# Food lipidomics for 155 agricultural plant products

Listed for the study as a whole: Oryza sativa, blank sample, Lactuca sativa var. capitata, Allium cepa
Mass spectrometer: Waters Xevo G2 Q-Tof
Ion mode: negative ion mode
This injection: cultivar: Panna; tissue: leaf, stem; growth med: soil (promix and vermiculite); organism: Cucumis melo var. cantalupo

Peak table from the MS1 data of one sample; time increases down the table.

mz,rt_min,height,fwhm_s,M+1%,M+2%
888.507,6.22,2.4e2,2,-,-
897.689,6.22,1.9e2,3,-,-
795.635,6.23,4.5e2,3,-,-
1031.785,6.23,3.8e2,2,-,-
672.476,6.23,3.4e2,1,-,-
757.671,6.23,2.8e2,1,-,-
107.024,6.23,2.6e2,2,-,-
1092.756,6.23,2.3e2,4,-,-
938.548,6.23,6.0e2,2,-,-
747.639,6.23,5.5e2,1,-,-
749.505,6.23,2.7e2,3,-,-
506.473,6.23,2.6e2,1,-,-
938.524,6.24,3.6e2,2,-,-
134.035,6.24,3.2e2,2,-,-
1058.725,6.24,3.2e2,3,-,-
826.641,6.24,6.7e2,3,-,-
761.596,6.24,5.7e2,2,-,-
1440.909,6.24,5.6e2,6,-,-
935.719,6.24,4.3e2,2,-,-
697.490,6.24,4.0e2,2,-,-
950.635,6.24,2.3e2,2,-,-
762.600,6.25,5.9e2,3,-,-
959.738,6.25,4.9e2,2,-,-
1009.757,6.25,2.1e2,3,-,-
693.452,6.25,7.2e2,7,-,-
142.883,6.25,6.5e2,2,-,-
144.884,6.25,2.9e2,3,-,-
159.974,6.25,2.6e2,2,-,-
150.067,6.25,1.9e2,2,-,-
587.511,6.25,7.3e2,7,59,-
748.612,6.25,5.8e2,4,74,-
876.656,6.25,5.4e2,2,-,-
870.635,6.25,3.4e2,2,-,-
996.692,6.25,2.0e2,4,-,-
670.459,6.26,5.7e2,10,-,-
960.726,6.26,4.6e2,2,-,-
796.645,6.26,3.9e2,2,-,-
600.528,6.26,2.4e2,2,-,-
961.741,6.26,5.9e2,3,63,-
748.624,6.26,5.0e2,4,-,-
754.435,6.26,2.1e2,2,-,-
148.049,6.26,2.0e2,4,-,-
937.545,6.27,5.5e2,2,-,-
939.543,6.27,2.6e2,6,-,-
827.661,6.27,2.4e2,2,-,-
795.624,6.27,3.0e2,2,-,-
875.660,6.28,3.5e2,4,-,-
914.694,6.28,3.2e2,5,-,-
536.511,6.28,2.8e2,2,-,-
952.578,6.28,2.4e2,2,-,-
319.225,6.28,2.2e2,2,-,-
127.049,6.28,2.1e2,3,-,-
200.858,6.28,2.0e2,2,-,-
299.201,6.28,5.7e2,9,-,-
695.463,6.28,5.0e2,8,-,-
903.677,6.28,3.4e2,2,-,-
1439.919,6.28,4.6e2,3,71,-
822.535,6.28,4.6e2,2,-,-
694.453,6.28,3.5e2,7,-,-
953.584,6.28,2.8e2,4,-,-
602.529,6.28,2.6e2,2,-,-
195.811,6.29,5.5e2,3,-,-
939.526,6.29,2.9e2,2,-,-
123.056,6.29,2.8e2,4,-,-
506.468,6.29,2.5e2,2,-,-
142.882,6.29,3.8e2,2,-,-
887.689,6.30,6.0e2,2,-,-
1439.891,6.30,5.1e2,5,-,-
1003.749,6.30,2.3e2,1,-,-
144.054,6.30,2.0e2,2,-,-
601.526,6.30,2.4e2,1,-,-
693.456,6.30,6.5e2,3,-,-
938.541,6.30,5.8e2,2,-,-
159.976,6.30,3.2e2,2,-,-
324.712,6.30,2.0e2,1,-,-
795.641,6.30,2.0e2,2,-,-
148.051,6.31,2.8e2,3,-,-
199.806,6.31,6.2e2,4,-,-
692.441,6.32,4.8e2,1,-,-
1440.924,6.32,6.0e2,2,-,-
1075.770,6.33,2.0e2,3,-,-
842.664,6.34,4.7e2,5,-,-
829.658,6.34,3.3e2,3,-,-
938.556,6.36,6.1e2,2,-,-
746.641,6.36,5.5e2,3,-,-
915.682,6.36,4.1e2,4,-,-
870.639,6.36,3.8e2,4,-,-
697.487,6.36,2.7e2,4,-,-
1059.782,6.36,2.4e2,3,-,-
767.422,6.36,2.2e2,3,-,-
101.932,6.36,1.9e2,6,-,-
877.665,6.37,4.9e2,2,-,-
853.640,6.37,4.1e2,2,-,-
127.052,6.37,2.3e2,3,-,-
219.847,6.37,2.3e2,7,-,-
828.656,6.37,7.3e2,3,-,-
727.666,6.37,5.9e2,3,-,-
902.668,6.37,2.9e2,6,-,-
887.696,6.37,2.0e2,2,-,-
197.811,6.37,7.4e2,3,-,-
1443.923,6.37,6.4e2,7,35,-
670.448,6.37,4.8e2,1,-,-
748.642,6.37,2.8e2,2,-,-
743.656,6.38,3.2e2,3,-,-
134.894,6.38,3.0e2,1,-,-
101.936,6.38,2.6e2,3,-,-
107.024,6.38,2.1e2,3,-,-
672.467,6.38,5.3e2,2,-,-
716.633,6.38,3.6e2,3,-,-
1558.091,6.38,3.5e2,2,-,-
320.720,6.38,2.8e2,3,-,-
1074.733,6.38,2.0e2,2,-,-
871.668,6.38,2.0e2,2,-,-
672.476,6.39,4.1e2,4,-,-
868.606,6.39,4.1e2,3,-,-
1047.727,6.39,2.8e2,3,-,-
754.436,6.39,2.4e2,2,-,-
756.450,6.39,4.8e2,2,-,-
1055.782,6.39,4.1e2,5,-,-
121.039,6.39,2.4e2,1,-,-
586.507,6.39,2.3e2,5,-,-
716.653,6.39,2.1e2,3,-,-
870.608,6.39,4.7e2,3,-,-
757.677,6.39,4.7e2,1,-,-
747.644,6.39,2.0e2,4,-,-
854.666,6.40,4.2e2,2,-,-
939.550,6.40,3.9e2,1,-,-
914.707,6.40,1.9e2,3,-,-
885.679,6.40,3.0e2,2,-,-
728.677,6.40,2.6e2,3,-,-
694.643,6.41,2.5e2,1,-,-
852.634,6.41,3.4e2,2,-,-
694.460,6.41,3.2e2,4,-,-
871.654,6.41,2.5e2,2,-,-
928.730,6.41,2.2e2,2,-,-
1540.907,6.41,2.0e2,3,-,-
451.463,6.42,5.0e2,1,-,-
299.203,6.42,3.3e2,2,-,-
800.545,6.42,2.8e2,3,-,-
1083.774,6.42,1.9e2,2,-,-
603.549,6.42,6.3e2,3,-,-
1068.752,6.42,4.7e2,3,-,-
1056.783,6.42,2.7e2,3,-,-
695.470,6.43,5.1e2,3,-,-
603.532,6.43,4.3e2,2,-,-
187.942,6.43,3.6e2,2,-,-
764.608,6.43,2.1e2,2,-,-
137.012,6.43,2.1e2,2,-,-
524.506,6.43,3.7e2,2,-,-
121.041,6.43,2.1e2,3,-,-
758.653,6.44,6.8e2,4,-,-
768.675,6.44,5.8e2,5,-,-
790.631,6.44,3.4e2,2,-,-
142.883,6.44,2.7e2,1,-,-
137.001,6.44,2.4e2,1,-,-
138.018,6.44,2.0e2,2,-,-
852.638,6.44,7.4e2,4,-,-
786.671,6.44,3.7e2,4,-,-
729.639,6.45,4.4e2,4,-,-
938.532,6.45,4.3e2,3,-,-
1444.930,6.45,3.4e2,2,-,-
299.198,6.45,5.5e2,2,-,-
1068.767,6.45,4.0e2,3,-,-
134.036,6.45,3.4e2,2,-,-
106.041,6.46,2.1e2,3,-,-
324.717,6.46,2.1e2,5,-,-
134.031,6.47,2.1e2,4,-,-
828.639,6.47,2.1e2,2,-,-
120.055,6.47,2.0e2,3,-,-
1103.728,6.47,1.9e2,3,88,-
785.672,6.47,5.6e2,3,-,-
853.643,6.47,5.3e2,2,-,-
694.453,6.47,3.2e2,5,-,-
802.572,6.47,2.7e2,3,-,-
523.510,6.47,2.6e2,4,-,-
124.051,6.47,1.9e2,4,-,-
195.813,6.48,6.8e2,1,-,-
121.044,6.48,4.4e2,2,-,-
130.042,6.48,2.2e2,1,-,-
870.627,6.48,2.2e2,2,-,-
575.507,6.48,2.1e2,1,-,-
769.679,6.48,3.5e2,1,-,-
697.477,6.49,3.2e2,3,-,-
692.444,6.49,3.1e2,2,-,-
937.538,6.50,6.0e2,2,89,-
672.472,6.50,3.3e2,3,61,-
756.463,6.50,3.3e2,2,-,-
320.713,6.50,3.3e2,2,-,-
137.011,6.50,2.2e2,2,-,-
873.692,6.51,3.2e2,1,-,-
948.732,6.51,2.0e2,4,-,-
137.029,6.52,3.2e2,2,-,-
885.682,6.52,5.4e2,4,66,-
187.943,6.52,2.1e2,4,-,-
137.035,6.52,2.0e2,2,-,-
101.931,6.53,3.5e2,2,-,-
107.025,6.53,2.5e2,4,-,-
199.802,6.54,3.9e2,4,-,-
257.820,6.54,2.4e2,2,-,-
136.056,6.54,1.9e2,2,-,-
951.516,6.54,3.3e2,1,79,-
721.459,6.54,2.7e2,1,-,-
954.582,6.54,2.2e2,2,-,-
692.442,6.54,4.4e2,7,-,-
299.197,6.55,3.5e2,2,-,-
127.053,6.55,2.8e2,1,-,-
939.645,6.55,2.6e2,6,-,-
219.844,6.55,2.0e2,4,-,-
324.714,6.55,2.0e2,1,-,-
322.718,6.55,4.3e2,4,-,-
871.637,6.55,2.6e2,3,-,-
121.038,6.55,1.9e2,4,-,-
144.879,6.56,4.3e2,2,-,-
694.457,6.56,3.1e2,2,-,-
101.935,6.56,2.9e2,3,-,-
939.532,6.56,2.0e2,2,-,-
952.638,6.56,4.7e2,5,-,-
954.601,6.56,3.2e2,3,-,-
1466.910,6.56,2.2e2,3,-,-
534.493,6.56,2.1e2,2,-,-
199.806,6.57,4.2e2,9,-,-
106.041,6.57,3.0e2,3,-,-
765.619,6.57,2.3e2,4,-,-
1418.914,6.57,4.0e2,3,-,-
1033.789,6.57,3.8e2,2,-,-
180.840,6.57,7.0e2,6,-,-
134.036,6.57,3.0e2,2,-,-
142.883,6.58,5.0e2,3,-,-
182.836,6.58,1.9e2,2,-,-
695.473,6.59,5.6e2,2,-,-
300.210,6.59,4.4e2,2,-,-
1417.932,6.59,3.3e2,2,-,-
546.498,6.59,4.5e2,4,-,-
951.525,6.59,3.1e2,2,-,-
696.467,6.59,2.2e2,1,-,-
868.617,6.60,2.6e2,4,-,-
134.894,6.60,2.0e2,2,-,-
466.469,6.60,2.9e2,3,-,-
857.670,6.60,3.0e2,3,-,-
320.715,6.60,2.1e2,5,-,-
1441.927,6.61,4.9e2,6,-,-
732.435,6.61,3.9e2,2,-,-
159.975,6.61,2.6e2,4,-,-
747.478,6.61,2.1e2,2,-,-
1466.923,6.61,2.0e2,5,-,-
1445.940,6.62,7.0e2,11,-,-
757.669,6.62,6.2e2,5,-,-
732.651,6.62,1.9e2,3,-,-
534.502,6.62,4.6e2,2,-,-
159.971,6.62,3.0e2,3,-,-
465.469,6.62,5.8e2,3,-,-
741.679,6.62,4.9e2,2,-,-
877.669,6.62,3.9e2,6,-,-
939.546,6.63,3.2e2,4,-,-
803.562,6.63,2.7e2,1,-,-
870.615,6.63,2.2e2,3,-,-
101.938,6.63,2.0e2,3,-,-
187.943,6.63,1.9e2,3,-,-
730.648,6.64,4.7e2,4,-,-
1418.925,6.64,3.7e2,5,-,-
982.754,6.64,2.9e2,4,-,-
320.719,6.64,2.6e2,3,-,-
127.050,6.64,2.2e2,2,-,-
940.531,6.64,2.0e2,2,-,-
670.459,6.65,6.4e2,5,-,-
672.464,6.65,3.0e2,3,-,-
696.475,6.65,2.2e2,3,-,-
617.552,6.65,7.1e2,5,-,-
537.526,6.65,2.5e2,3,-,-
754.430,6.65,2.2e2,3,-,-
938.527,6.66,6.2e2,2,-,-
671.470,6.66,5.8e2,4,-,-
732.460,6.66,2.1e2,4,-,-
1057.794,6.67,2.0e2,2,-,-
142.884,6.67,3.7e2,1,-,-
879.684,6.67,2.5e2,2,-,-
159.967,6.68,2.7e2,2,-,-
889.697,6.68,2.6e2,2,-,-
694.465,6.68,2.2e2,2,-,-
219.844,6.68,2.1e2,4,-,-
866.670,6.68,2.1e2,2,-,-
1442.934,6.68,3.3e2,2,-,-
534.489,6.68,2.7e2,2,-,-
1301.758,6.69,3.4e2,2,-,-
695.463,6.69,4.7e2,2,-,-
136.051,6.69,2.3e2,4,-,-
693.447,6.70,6.9e2,1,-,-
101.934,6.70,3.2e2,3,-,-
697.482,6.70,2.7e2,2,-,-
782.682,6.70,2.0e2,2,-,-
799.678,6.70,2.0e2,3,-,-
769.675,6.70,2.6e2,5,-,-
587.496,6.70,2.4e2,2,-,-
802.558,6.70,2.2e2,3,-,-
680.547,6.70,1.9e2,1,-,-
938.539,6.71,4.7e2,1,-,-
782.690,6.71,3.2e2,3,-,-
951.516,6.71,4.0e2,2,-,-
692.438,6.71,3.5e2,3,-,-
124.049,6.71,2.5e2,3,-,-
1440.905,6.71,2.2e2,2,-,-
320.720,6.72,3.9e2,3,-,-
1418.947,6.72,2.2e2,2,-,-
1465.896,6.72,2.1e2,2,-,-
672.470,6.72,4.5e2,3,-,-
868.675,6.73,3.0e2,2,-,-
534.495,6.73,4.1e2,3,-,-
1442.927,6.73,1.9e2,2,-,-
109.043,6.74,5.7e2,2,-,-
121.037,6.74,2.2e2,1,-,-
881.693,6.75,6.5e2,1,-,-
952.520,6.75,3.0e2,3,-,-
159.978,6.75,2.6e2,4,-,-
123.056,6.75,2.9e2,2,-,-
694.468,6.75,3.3e2,5,-,-
195.812,6.76,4.8e2,2,-,-
849.600,6.76,2.2e2,2,-,-
732.434,6.77,2.6e2,3,-,-
693.455,6.77,7.3e2,2,-,-
692.450,6.77,2.3e2,2,-,-
196.883,6.77,1.9e2,2,-,-
534.506,6.78,3.8e2,5,-,-
221.843,6.78,3.6e2,1,-,-
951.507,6.78,2.5e2,5,-,-
937.547,6.78,4.4e2,2,-,-
107.025,6.78,2.2e2,3,-,-
130.041,6.78,2.2e2,2,-,-
255.819,6.78,2.0e2,2,-,-
869.692,6.79,6.6e2,3,-,-
299.200,6.79,6.1e2,4,-,-
534.499,6.79,4.8e2,4,-,-
162.893,6.79,3.3e2,2,-,-
848.597,6.79,2.7e2,2,54,-
854.660,6.79,2.0e2,3,-,-
871.688,6.79,2.4e2,2,-,-
1420.947,6.80,4.3e2,4,-,-
732.449,6.80,2.4e2,2,-,-
134.036,6.80,2.3e2,4,-,-
802.568,6.80,2.2e2,4,-,-
699.503,6.81,3.3e2,2,-,-
1442.911,6.81,3.1e2,2,-,-
938.525,6.81,4.2e2,3,-,-
182.839,6.81,3.4e2,2,-,-
106.040,6.81,3.2e2,2,-,-
756.444,6.81,2.6e2,3,64,-
870.704,6.81,2.3e2,2,-,-
219.848,6.81,4.9e2,3,-,-
196.881,6.81,2.7e2,2,-,-
1441.905,6.82,4.5e2,3,-,-
144.880,6.82,3.4e2,3,-,-
123.056,6.82,3.3e2,2,-,-
563.550,6.82,3.1e2,4,-,-
134.896,6.82,2.6e2,2,-,-
1418.936,6.82,2.2e2,1,-,-
199.805,6.83,4.3e2,6,-,-
870.683,6.83,2.8e2,2,-,-
697.483,6.83,2.5e2,3,-,-
602.501,6.83,2.1e2,2,-,-
1419.931,6.83,3.7e2,4,-,-
142.885,6.83,2.1e2,4,-,-
1033.798,6.84,5.6e2,3,54,-
219.845,6.84,4.7e2,2,-,-
937.535,6.84,6.0e2,2,58,47
954.537,6.84,2.4e2,3,-,-
1443.937,6.85,7.5e2,10,-,-
107.027,6.85,2.1e2,2,-,-
1447.952,6.86,5.5e2,7,-,-
134.032,6.86,2.0e2,3,-,-
136.047,6.86,1.9e2,4,-,-
124.052,6.86,2.9e2,1,-,-
672.459,6.86,2.7e2,1,-,-
670.456,6.87,6.5e2,5,-,-
534.497,6.87,2.6e2,7,-,-
1448.973,6.87,2.5e2,3,-,-
601.520,6.87,1.9e2,2,-,-
672.465,6.89,4.2e2,3,-,-
696.471,6.89,4.1e2,2,71,-
199.801,6.89,3.9e2,2,-,-
697.486,6.90,2.0e2,3,-,-
551.545,6.90,3.9e2,3,-,-
144.884,6.90,3.5e2,2,-,-
939.532,6.90,3.2e2,5,-,-
180.840,6.90,6.3e2,6,-,-
320.718,6.90,5.4e2,2,-,-
299.201,6.90,5.1e2,3,-,-
552.535,6.90,2.9e2,2,-,-
1448.944,6.90,2.7e2,1,-,-
142.887,6.90,2.2e2,2,-,-
219.844,6.91,3.5e2,1,-,-
142.882,6.91,2.5e2,3,-,-
865.632,6.91,2.4e2,2,-,-
1443.908,6.91,2.8e2,2,-,-
182.841,6.91,2.4e2,2,-,-
938.530,6.92,3.4e2,2,-,-
696.475,6.93,3.1e2,1,-,-
1442.898,6.93,3.5e2,2,-,-
865.618,6.93,6.3e2,2,-,-
134.037,6.93,2.5e2,5,-,-
195.813,6.94,6.2e2,2,-,-
691.429,6.94,5.7e2,2,-,-
